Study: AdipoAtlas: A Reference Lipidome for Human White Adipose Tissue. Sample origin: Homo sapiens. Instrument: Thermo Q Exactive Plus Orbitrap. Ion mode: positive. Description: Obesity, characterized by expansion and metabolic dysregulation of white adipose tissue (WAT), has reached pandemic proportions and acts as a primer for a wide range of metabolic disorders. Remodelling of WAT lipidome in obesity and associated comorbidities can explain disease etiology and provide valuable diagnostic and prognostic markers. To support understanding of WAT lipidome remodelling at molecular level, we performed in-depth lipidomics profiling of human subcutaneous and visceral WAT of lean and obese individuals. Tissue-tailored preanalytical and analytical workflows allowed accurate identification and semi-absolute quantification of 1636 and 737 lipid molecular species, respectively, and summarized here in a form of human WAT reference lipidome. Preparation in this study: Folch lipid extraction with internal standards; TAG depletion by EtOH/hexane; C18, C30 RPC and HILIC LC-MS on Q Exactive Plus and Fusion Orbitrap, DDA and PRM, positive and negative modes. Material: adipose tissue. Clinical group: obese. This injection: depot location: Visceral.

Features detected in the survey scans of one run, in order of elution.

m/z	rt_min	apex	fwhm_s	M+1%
144.982	2.03	2.6e7	3	-
158.027	2.05	2.1e7	4	-
118.087	2.05	2.8e6	21	-
141.001	2.06	6.4e6	5	-
103.956	2.06	6.2e6	5	-
100.076	2.09	3.9e6	6	-
103.132	2.10	1.2e7	5	-
141.001	2.13	6.5e6	3	-
103.956	2.16	6.2e6	4	-
144.982	2.16	2.4e7	5	-
214.084	2.19	2.0e6	9	-
146.980	2.20	1.1e7	12	-
105.954	2.20	2.8e6	14	-
141.001	2.21	6.6e6	8	-
118.065	2.23	2.2e6	13	-
103.956	2.30	6.2e6	7	-
214.084	2.31	1.9e6	6	-
215.089	2.32	2.0e6	13	-
118.087	2.35	2.8e6	14	-
158.027	2.37	2.0e7	3	7
146.980	2.37	1.1e7	18	-
103.956	2.37	5.8e6	2	-
141.001	2.38	6.9e6	6	-
100.076	2.39	4.0e6	23	-
103.956	2.45	6.1e6	8	-
105.954	2.47	2.6e6	6	-
144.982	2.48	2.3e7	6	-
105.954	2.50	2.5e6	11	4
353.266	2.50	1.9e6	17	20
103.132	2.55	1.3e7	4	-
215.089	2.56	2.0e6	15	-
144.982	2.57	2.2e7	5	5
214.084	2.57	2.0e6	8	-
103.132	2.59	1.3e7	4	-
103.956	2.60	5.5e6	8	-
141.001	2.61	6.9e6	8	-
118.087	2.67	2.8e6	8	-
144.982	2.67	2.1e7	9	-
199.189	2.69	2.0e6	37	-
406.329	2.71	4.7e6	32	-
105.954	2.71	2.5e6	7	-
422.303	2.71	2.2e6	28	-
141.001	2.75	7.2e6	4	-
384.347	2.75	4.8e6	34	-
118.087	2.78	2.9e6	6	-
146.980	2.81	9.8e6	7	-
144.982	2.82	2.2e7	7	-
103.956	2.83	5.1e6	4	-
105.954	2.84	2.2e6	4	-
158.027	2.86	2.2e7	6	-
141.001	2.86	6.9e6	9	-
103.132	2.87	1.2e7	2	-
158.027	2.91	2.1e7	2	-
103.956	2.91	5.0e6	4	-
105.954	2.91	2.4e6	4	-
146.980	2.93	9.2e6	9	-
105.954	2.93	2.3e6	4	3
103.956	2.94	4.8e6	4	-
141.001	2.95	7.0e6	5	-
118.087	2.95	2.8e6	9	-
353.266	2.96	5.0e6	7	24
103.132	2.98	1.2e7	4	-
146.980	2.99	9.4e6	36	-
105.954	3.00	2.4e6	2	-
214.085	3.00	2.0e6	18	-
103.132	3.04	1.3e7	9	-
118.087	3.07	2.8e6	8	-
228.196	3.08	3.6e6	13	15
105.954	3.08	2.1e6	5	-
215.089	3.12	2.3e6	33	-
158.027	3.15	2.3e7	8	-
141.001	3.15	7.0e6	7	-
144.982	3.18	1.8e7	3	-
158.027	3.18	1.9e7	3	-
105.954	3.18	2.2e6	6	-
118.087	3.19	2.9e6	7	-
144.982	3.21	1.9e7	9	5
382.368	3.22	3.3e6	9	28
103.956	3.23	4.6e6	2	-
141.001	3.24	6.6e6	4	-
105.954	3.25	2.2e6	5	-
214.085	3.28	2.0e6	11	-
118.087	3.30	2.6e6	4	-
118.066	3.30	2.2e6	60	-
103.956	3.31	4.7e6	2	-
144.982	3.32	1.9e7	5	-
158.027	3.34	2.2e7	10	7
141.001	3.34	7.2e6	15	-
103.132	3.36	1.3e7	3	-
406.329	3.37	3.9e6	108	25
103.132	3.38	1.2e7	3	-
215.089	3.38	2.2e6	7	-
384.347	3.38	4.1e6	61	27
103.956	3.40	4.3e6	5	-
214.095	3.40	2.4e6	247	-
103.132	3.42	1.2e7	2	-
118.087	3.42	2.6e6	2	-
103.132	3.44	1.3e7	2	-
103.132	3.46	1.3e7	2	-
141.001	3.51	6.8e6	2	-
103.956	3.51	4.3e6	6	-
105.954	3.52	2.1e6	9	-
144.982	3.53	1.9e7	11	-
149.023	3.53	2.0e6	4	-
214.084	3.55	2.2e6	11	-
118.087	3.56	2.6e6	9	-
215.089	3.58	2.0e6	3	-
158.027	3.59	2.3e7	9	-
141.001	3.60	7.0e6	6	-
105.954	3.60	2.0e6	4	-
146.980	3.63	7.9e6	6	-
103.956	3.66	4.3e6	8	-
149.024	3.66	2.4e6	7	-
105.954	3.66	2.1e6	10	-
144.982	3.67	1.7e7	6	-
391.284	3.69	3.5e6	11	28
413.266	3.71	1.9e6	11	26
158.027	3.73	2.3e7	7	7
141.001	3.73	7.4e6	10	-
103.956	3.73	4.2e6	4	-
103.132	3.74	1.3e7	3	-
215.089	3.74	2.1e6	10	-
214.084	3.75	2.1e6	15	-
103.132	3.76	1.2e7	6	-
381.298	3.76	4.3e6	7	25
144.982	3.81	1.6e7	3	-
103.956	3.81	3.8e6	3	-
158.027	3.85	2.2e7	11	-
214.084	3.85	2.1e6	6	-
105.954	3.87	1.9e6	5	-
144.982	3.88	1.7e7	8	-
146.980	3.88	7.7e6	25	-
226.952	3.88	2.0e6	5	-
103.132	3.91	1.3e7	6	-
103.956	3.92	3.7e6	2	-
199.189	3.95	2.1e6	20	-
158.027	3.97	2.4e7	5	6
141.001	3.97	7.5e6	7	-
103.956	3.97	4.4e6	4	-
214.084	3.97	2.0e6	7	-
105.954	3.98	2.2e6	9	-
141.000	4.02	7.0e6	2	-
214.085	4.02	2.4e6	10	-
215.089	4.03	2.1e6	21	-
226.952	4.06	2.1e6	11	-
144.982	4.08	1.6e7	9	-
158.027	4.11	2.2e7	2	6
141.001	4.11	7.1e6	9	-
214.085	4.13	2.0e6	6	-
103.956	4.16	4.0e6	7	-
158.027	4.18	2.3e7	11	7
141.001	4.19	7.3e6	7	8
103.956	4.21	3.9e6	3	-
226.952	4.22	2.2e6	8	4
214.084	4.22	2.2e6	6	-
144.982	4.27	1.5e7	7	-
214.085	4.27	2.0e6	8	-
100.076	4.28	4.2e6	79	-
141.001	4.30	7.3e6	7	-
103.956	4.30	3.7e6	6	-
118.087	4.30	2.7e6	5	-
103.132	4.33	1.3e7	6	-
158.027	4.33	2.2e7	7	-
103.956	4.37	3.6e6	3	-
103.132	4.38	1.3e7	4	-
146.980	4.38	6.8e6	6	-
144.982	4.39	1.5e7	4	-
215.089	4.40	2.3e6	25	-
141.001	4.40	7.6e6	2	-
226.952	4.40	2.3e6	22	3
158.027	4.44	2.4e7	6	-
103.132	4.44	1.3e7	4	-
118.087	4.44	2.7e6	11	-
144.982	4.46	1.4e7	2	-
103.132	4.46	1.1e7	4	-
103.956	4.46	3.4e6	2	3
338.342	4.50	6.7e7	8	24
144.982	4.51	1.4e7	7	-
360.324	4.51	7.0e6	7	23
103.956	4.51	3.7e6	4	-
376.298	4.51	3.4e6	8	27
158.027	4.52	2.3e7	4	-
146.980	4.53	6.6e6	25	-
149.023	4.53	1.9e6	25	-
118.087	4.54	2.6e6	5	-
214.085	4.55	2.1e6	11	-
158.027	4.56	2.3e7	4	-
103.956	4.57	3.4e6	3	-
214.084	4.59	2.1e6	4	-
141.001	4.60	7.1e6	12	-
103.956	4.60	3.7e6	6	-
118.087	4.60	2.6e6	3	-
144.982	4.61	1.4e7	3	-
226.952	4.61	2.3e6	3	-
158.027	4.63	2.2e7	3	-
214.084	4.67	2.0e6	7	-
103.956	4.70	3.7e6	6	-
144.982	4.72	1.4e7	5	-
118.087	4.72	2.3e6	5	-
141.001	4.73	7.4e6	8	-
158.027	4.75	2.4e7	6	-
214.084	4.75	2.4e6	14	-
118.087	4.76	2.7e6	4	-
215.089	4.76	2.3e6	37	-
103.132	4.77	1.3e7	9	-
100.076	4.78	4.0e6	13	-
199.189	4.78	2.0e6	15	-
226.952	4.80	2.3e6	5	-
141.001	4.81	7.0e6	5	-
103.956	4.82	3.4e6	5	-
199.189	4.88	2.0e6	13	8
103.956	4.90	3.2e6	4	-
146.980	4.91	6.1e6	40	-
226.952	4.91	2.5e6	11	-
149.023	4.91	2.0e6	10	-
158.027	4.92	2.3e7	8	-
144.982	4.96	1.3e7	11	-
158.027	5.00	2.5e7	6	-
103.132	5.00	1.2e7	2	-
141.000	5.00	7.3e6	9	-
214.084	5.00	2.2e6	11	-
103.956	5.01	3.4e6	7	-
199.189	5.02	2.0e6	4	-
144.982	5.03	1.3e7	4	-
100.076	5.04	4.4e6	29	11
226.952	5.05	2.5e6	4	-
431.179	5.06	2.0e6	8	35
158.027	5.08	2.3e7	5	-
141.001	5.08	7.6e6	11	-
118.087	5.10	2.6e6	13	-
149.023	5.10	2.1e6	29	-
103.956	5.12	3.1e6	4	-
214.084	5.14	2.1e6	12	-
144.982	5.15	1.3e7	13	-
103.956	5.15	3.3e6	2	-
226.952	5.16	2.5e6	4	-
226.952	5.20	2.5e6	8	4
103.956	5.23	3.4e6	3	-
118.087	5.23	2.7e6	3	-
215.089	5.23	2.0e6	3	-
103.132	5.27	1.1e7	3	-
141.001	5.27	7.6e6	3	-
214.085	5.28	2.1e6	8	-
103.956	5.30	3.0e6	6	-
103.132	5.31	1.3e7	5	-
158.027	5.35	2.5e7	10	-
141.001	5.35	7.8e6	6	-
215.089	5.36	2.2e6	11	7
199.189	5.38	1.9e6	10	-
103.956	5.42	3.2e6	9	-
216.086	5.42	1.4e7	216	-
103.132	5.42	1.2e7	5	-
118.087	5.42	2.7e6	7	-
215.089	5.44	2.1e6	8	-
103.132	5.45	1.2e7	2	-
144.982	5.46	1.2e7	7	-
118.087	5.48	2.6e6	10	-
103.132	5.49	1.3e7	6	-
214.084	5.49	2.2e6	18	-
158.027	5.52	2.5e7	4	7
216.086	5.52	1.4e7	6	-
141.001	5.52	7.8e6	12	-
103.956	5.53	3.1e6	6	-
144.982	5.54	1.2e7	5	-
149.023	5.55	2.2e6	27	-
199.189	5.55	2.0e6	17	6
506.455	5.57	2.0e6	7	33
158.027	5.59	2.6e7	4	-
215.089	5.60	2.1e6	4	-
226.952	5.61	2.6e6	19	-
214.084	5.62	2.5e6	6	-
118.087	5.62	2.4e6	3	-
103.956	5.65	2.9e6	4	-
144.982	5.67	1.1e7	6	-
214.085	5.67	2.0e6	7	-
118.087	5.67	2.8e6	4	-
103.956	5.72	2.7e6	3	4
146.980	5.73	4.7e6	4	-
226.952	5.74	2.6e6	9	-
103.956	5.75	2.8e6	3	-
118.087	5.75	2.6e6	4	-
199.189	5.76	2.0e6	4	-
100.076	5.77	4.4e6	22	-
144.982	5.80	1.1e7	4	-
141.001	5.81	8.0e6	20	-
103.956	5.81	2.7e6	5	3
214.084	5.81	2.4e6	18	-
146.980	5.83	5.1e6	6	-
144.982	5.86	1.1e7	4	-
146.980	5.86	5.0e6	3	-
103.956	5.87	3.0e6	6	-
146.980	5.92	4.7e6	5	-
118.087	5.93	2.8e6	4	-
144.982	5.96	1.1e7	5	-
100.076	5.96	4.3e6	10	-
146.980	5.97	5.5e6	16	-
103.956	5.98	2.7e6	4	-
118.087	5.99	2.4e6	2	-
226.952	5.99	2.7e6	15	4
215.089	6.00	2.3e6	25	-
158.027	6.02	2.4e7	4	-
141.000	6.02	7.5e6	2	-
103.956	6.06	2.8e6	9	-
118.087	6.06	2.7e6	6	-
385.346	6.08	5.5e6	10	-
214.084	6.09	2.2e6	9	-
141.000	6.10	8.0e6	10	-
429.373	6.12	1.9e6	13	34
118.087	6.14	2.7e6	5	-
158.027	6.15	2.4e7	5	-
103.132	6.18	1.3e7	5	-
103.132	6.20	1.3e7	8	-
214.085	6.22	2.2e6	13	-
216.086	6.24	1.5e7	87	-
141.001	6.24	7.8e6	5	-
215.089	6.24	2.3e6	22	-
146.980	6.26	4.8e6	5	-
100.076	6.29	4.4e6	56	-
158.027	6.30	2.7e7	7	-
214.084	6.30	2.3e6	7	-
103.956	6.31	2.9e6	12	-
118.087	6.31	2.7e6	11	-
703.575	6.33	6.7e6	19	42
144.982	6.35	9.8e6	7	-
146.980	6.36	4.6e6	6	-
214.095	6.38	2.0e6	18	-
118.087	6.38	2.5e6	4	-
141.001	6.41	7.3e6	2	-
158.027	6.42	2.4e7	5	7
215.089	6.43	2.1e6	5	-
199.189	6.44	2.2e6	15	7
118.087	6.44	2.7e6	6	-
144.982	6.45	9.3e6	5	-
103.956	6.45	2.5e6	9	-
146.980	6.47	4.4e6	5	-
226.952	6.49	2.6e6	22	5
369.352	6.49	2.3e6	12	31
556.530	6.49	2.2e6	6	35
214.084	6.50	2.5e6	17	-
1194.819	6.51	4.5e6	6	72
146.980	6.51	4.4e6	8	-
215.089	6.54	2.2e6	5	-
141.001	6.56	7.6e6	4	-
158.027	6.59	2.4e7	10	-
732.554	6.59	3.6e6	22	-
118.087	6.59	2.5e6	5	-
103.956	6.61	2.5e6	9	-
146.980	6.64	4.2e6	7	-
141.001	6.65	7.3e6	5	-
158.027	6.66	2.4e7	4	-
430.381	6.70	2.9e6	11	29
452.363	6.70	2.4e6	12	31
429.373	6.70	2.2e6	12	-
445.368	6.70	2.0e6	8	36
146.980	6.71	4.1e6	2	-
144.982	6.72	1.0e7	9	-
782.570	6.73	6.2e6	18	46
149.023	6.73	2.6e6	60	-
158.027	6.74	2.4e7	7	-
141.001	6.74	7.7e6	4	-
118.087	6.74	2.7e6	16	-
103.956	6.75	2.2e6	4	-
103.132	6.76	1.2e7	10	-
141.001	6.77	7.7e6	2	-
758.570	6.81	1.6e7	22	-
214.085	6.81	2.4e6	17	-
141.001	6.82	7.7e6	3	-
146.980	6.82	4.4e6	7	-
214.084	6.84	2.3e6	16	-
759.573	6.85	7.4e6	22	26
141.000	6.86	7.7e6	2	-
103.956	6.87	2.5e6	7	-
226.952	6.87	2.4e6	11	5
214.095	6.89	2.5e6	42	11
103.132	6.89	1.2e7	3	-
146.980	6.89	4.1e6	3	-
141.001	6.90	7.6e6	5	-
146.980	6.95	4.4e6	8	-
118.087	6.95	2.6e6	3	-
215.089	6.95	2.3e6	21	-
784.586	6.96	3.6e6	31	-
561.449	6.96	2.4e6	9	39
199.189	6.96	2.2e6	6	-
753.613	7.00	4.6e6	24	-
158.027	7.02	2.4e7	5	-
144.982	7.02	9.7e6	5	-
754.617	7.03	2.0e6	24	-
199.189	7.06	2.1e6	12	-
146.980	7.08	4.4e6	4	-
149.023	7.08	2.3e6	13	-
214.084	7.09	2.2e6	9	-
722.502	7.09	2.2e6	9	47
663.454	7.10	2.8e7	9	47
685.436	7.10	8.7e6	10	45
141.001	7.10	7.6e6	4	-
708.511	7.10	2.5e6	10	51
680.480	7.11	6.5e6	9	44
701.410	7.12	7.5e6	10	43
146.980	7.12	4.3e6	7	-
144.982	7.13	9.3e6	13	-
